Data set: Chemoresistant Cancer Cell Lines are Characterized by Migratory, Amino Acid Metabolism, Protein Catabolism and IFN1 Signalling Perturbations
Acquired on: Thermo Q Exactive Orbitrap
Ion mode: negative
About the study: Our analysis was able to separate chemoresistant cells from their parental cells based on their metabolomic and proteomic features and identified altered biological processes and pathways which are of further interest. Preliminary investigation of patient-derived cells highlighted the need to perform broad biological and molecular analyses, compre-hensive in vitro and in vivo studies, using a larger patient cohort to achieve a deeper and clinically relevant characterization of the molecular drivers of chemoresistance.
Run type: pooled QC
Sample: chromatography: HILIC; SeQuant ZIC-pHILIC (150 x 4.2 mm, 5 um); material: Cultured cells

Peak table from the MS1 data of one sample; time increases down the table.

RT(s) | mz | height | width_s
260 | 129.0918 | 2.2e6 | 10
260 | 452.3315 | 1.9e6 | 6
260 | 190.0500 | 1.7e6 | 7
261 | 96.9354 | 2.5e6 | 6
261 | 230.7664 | 2.3e6 | 13
261 | 818.5528 | 1.8e6 | 11
261 | 821.5718 | 2.6e6 | 7
261 | 156.0663 | 2.4e6 | 10
261 | 387.6927 | 1.9e6 | 7
261 | 257.2045 | 1.1e6 | 5
262 | 188.0749 | 2.5e6 | 6
262 | 285.2706 | 1.7e6 | 5
263 | 474.6266 | 2.1e6 | 17
263 | 472.6292 | 1.8e6 | 9
263 | 464.3005 | 1.7e6 | 4
264 | 331.2114 | 3.3e6 | 5
264 | 182.0453 | 2.8e6 | 5
264 | 149.0606 | 1.7e6 | 3
264 | 508.1203 | 1.4e6 | 5
264 | 171.1021 | 1.3e6 | 5
265 | 597.3853 | 3.1e6 | 3
265 | 294.7992 | 2.5e6 | 10
265 | 372.1552 | 2.0e6 | 4
265 | 174.0592 | 1.9e6 | 4
265 | 157.0866 | 1.3e6 | 3
265 | 145.0867 | 1.2e6 | 6
265 | 142.0506 | 1.2e6 | 3
265 | 101.0605 | 1.1e6 | 3
265 | 171.0662 | 9.1e5 | 4
265 | 143.0712 | 7.0e5 | 3
266 | 116.9342 | 3.5e6 | 10
266 | 254.6974 | 3.1e6 | 5
266 | 189.5421 | 2.4e6 | 4
266 | 517.0258 | 2.1e6 | 9
266 | 292.8010 | 1.8e6 | 9
266 | 131.0708 | 1.3e6 | 3
266 | 604.9645 | 9.2e5 | 7
266 | 184.0978 | 9.0e5 | 4
266 | 519.0272 | 8.5e5 | 10
266 | 302.9775 | 8.3e5 | 11
266 | 220.1786 | 8.1e5 | 8
267 | 515.0240 | 2.2e6 | 10
267 | 793.5410 | 5.7e5 | 27
267 | 288.1561 | 5.0e5 | 11
267 | 205.1592 | 3.8e5 | 7
268 | 548.9905 | 4.9e5 | 9
268 | 157.0503 | 4.9e5 | 5
269 | 220.0643 | 2.0e6 | 9
269 | 187.0066 | 1.8e6 | 17
269 | 328.1511 | 6.2e5 | 9
269 | 381.7334 | 4.1e5 | 6
270 | 1095.9847 | 6.7e5 | 9
270 | 96.9694 | 6.5e5 | 52
271 | 579.9506 | 1.6e6 | 16
271 | 374.7312 | 1.1e6 | 13
271 | 578.9470 | 1.1e6 | 15
271 | 289.4718 | 5.1e5 | 17
271 | 476.0924 | 3.7e5 | 13
271 | 287.7970 | 1.5e6 | 15
271 | 372.7330 | 6.9e5 | 10
272 | 577.9529 | 1.4e6 | 15
272 | 376.7291 | 8.4e5 | 14
272 | 819.5568 | 5.7e5 | 23
272 | 463.6638 | 4.6e5 | 10
272 | 485.6257 | 4.1e5 | 10
273 | 283.8006 | 2.5e6 | 15
273 | 576.9452 | 8.3e5 | 14
273 | 267.4775 | 6.6e5 | 11
273 | 169.0979 | 5.4e5 | 40
274 | 285.7988 | 3.1e6 | 14
274 | 301.7667 | 2.4e6 | 11
274 | 305.7627 | 2.3e6 | 16
274 | 479.1956 | 2.0e6 | 14
274 | 392.6972 | 1.6e6 | 10
274 | 198.8645 | 1.6e6 | 13
274 | 394.6951 | 9.7e5 | 15
274 | 307.7609 | 7.4e5 | 11
274 | 481.6298 | 6.5e5 | 6
274 | 390.6989 | 6.5e5 | 10
274 | 580.9492 | 5.8e5 | 14
274 | 386.2982 | 5.4e5 | 14
274 | 465.6620 | 4.8e5 | 9
275 | 483.6283 | 5.6e5 | 7
275 | 583.5236 | 3.7e5 | 7
276 | 188.0924 | 2.4e6 | 12
276 | 492.5933 | 1.2e6 | 7
276 | 490.5951 | 7.5e5 | 15
276 | 581.5256 | 4.8e5 | 5
276 | 143.0346 | 4.2e5 | 39
276 | 652.4919 | 3.8e5 | 10
279 | 138.8598 | 6.9e5 | 25
280 | 372.2211 | 2.6e6 | 21
281 | 469.1162 | 6.0e5 | 12
281 | 289.9496 | 4.3e5 | 12
283 | 351.1013 | 1.8e6 | 11
283 | 287.9524 | 5.8e5 | 12
283 | 676.3913 | 3.8e5 | 20
284 | 185.1053 | 2.7e6 | 18
284 | 471.1138 | 4.4e5 | 16
284 | 373.2233 | 4.4e5 | 17
285 | 433.1394 | 2.5e6 | 15
285 | 613.3876 | 1.7e6 | 22
286 | 465.1800 | 4.4e5 | 13
288 | 675.3879 | 9.8e5 | 20
288 | 614.3911 | 6.5e5 | 24
289 | 144.9751 | 4.3e5 | 70
290 | 227.1031 | 3.8e5 | 12
291 | 101.0605 | 1.2e6 | 23
291 | 172.0612 | 1.1e6 | 13
292 | 218.5629 | 3.9e5 | 12
294 | 806.5894 | 4.6e5 | 21
294 | 238.7559 | 3.9e5 | 26
295 | 100.9853 | 5.8e5 | 101
295 | 438.1331 | 3.9e5 | 16
296 | 214.7974 | 2.4e6 | 138
296 | 118.8969 | 1.9e6 | 137
296 | 212.7997 | 1.7e6 | 35
296 | 330.6618 | 3.8e5 | 24
297 | 430.9886 | 5.5e5 | 51
299 | 96.9353 | 3.3e6 | 27
300 | 172.9909 | 3.4e6 | 53
300 | 159.8864 | 1.6e6 | 122
300 | 295.7679 | 1.1e6 | 88
301 | 227.7930 | 2.6e6 | 105
301 | 205.8116 | 5.1e5 | 60
302 | 205.8159 | 3.7e5 | 44
303 | 206.8360 | 7.3e5 | 69
303 | 203.8140 | 4.1e5 | 15
307 | 89.0241 | 2.2e6 | 9
307 | 98.9335 | 1.8e6 | 46
308 | 374.7787 | 1.0e6 | 75
309 | 189.8643 | 2.0e6 | 73
310 | 293.7699 | 7.0e5 | 75
310 | 432.9865 | 5.1e5 | 39
310 | 294.7993 | 4.3e5 | 6
311 | 174.9856 | 1.6e6 | 82
311 | 297.7657 | 7.4e5 | 86
311 | 203.8536 | 4.2e5 | 75
311 | 96.9353 | 3.3e6 | 8
311 | 352.1045 | 1.1e6 | 36
311 | 204.8378 | 6.6e5 | 66
314 | 113.9886 | 1.1e6 | 54
314 | 413.0228 | 8.8e5 | 44
314 | 122.8980 | 7.4e5 | 77
315 | 229.1333 | 1.3e6 | 43
316 | 203.8139 | 4.3e5 | 27
317 | 96.9353 | 3.3e6 | 5
317 | 278.7966 | 1.9e6 | 110
317 | 300.7581 | 9.7e5 | 94
317 | 303.7299 | 5.8e5 | 37
317 | 415.0208 | 4.9e5 | 31
318 | 370.7822 | 2.1e6 | 65
319 | 103.0398 | 2.5e6 | 17
320 | 281.8500 | 3.0e6 | 73
320 | 283.8481 | 2.7e6 | 72
320 | 116.0714 | 1.6e6 | 143
320 | 175.0469 | 4.7e5 | 21
321 | 389.6907 | 1.5e6 | 97
321 | 461.7133 | 7.7e5 | 63
321 | 285.8463 | 6.1e5 | 64
322 | 274.8005 | 2.7e6 | 118
323 | 372.7804 | 2.4e6 | 79
323 | 459.7149 | 4.7e5 | 49
324 | 201.9178 | 4.2e5 | 26
329 | 190.0540 | 1.2e6 | 34
331 | 165.0554 | 5.5e5 | 25
333 | 463.7114 | 5.6e5 | 59
337 | 178.0505 | 2.6e6 | 42
338 | 96.9353 | 3.3e6 | 18
338 | 305.7278 | 4.1e5 | 52
339 | 384.7979 | 5.0e5 | 45
340 | 98.9335 | 1.7e6 | 30
341 | 384.6997 | 8.8e5 | 95
341 | 382.7010 | 3.7e5 | 55
344 | 386.7964 | 6.7e5 | 46
344 | 196.8315 | 3.7e5 | 56
345 | 96.9353 | 3.5e6 | 15
345 | 161.8842 | 1.1e6 | 118
347 | 297.8635 | 1.1e6 | 47
348 | 172.0612 | 4.2e5 | 26
351 | 176.8675 | 7.1e5 | 117
353 | 89.0241 | 1.8e6 | 7
353 | 299.8618 | 3.7e5 | 31
354 | 178.8656 | 5.4e5 | 44
355 | 89.9407 | 4.2e5 | 35
357 | 295.8654 | 1.3e6 | 47
359 | 96.9353 | 3.4e6 | 4
360 | 218.7925 | 4.2e5 | 78
362 | 96.9353 | 3.1e6 | 8
369 | 290.8142 | 2.7e6 | 90
369 | 365.7309 | 1.1e6 | 112
369 | 186.9054 | 3.7e5 | 35
370 | 171.8712 | 1.3e6 | 96
370 | 478.6235 | 1.3e6 | 72
370 | 367.7291 | 7.7e5 | 77
370 | 363.7326 | 6.3e5 | 101
371 | 96.9353 | 3.1e6 | 5
371 | 201.8817 | 2.4e6 | 93
372 | 188.9858 | 7.9e5 | 28
372 | 141.9203 | 3.9e5 | 60
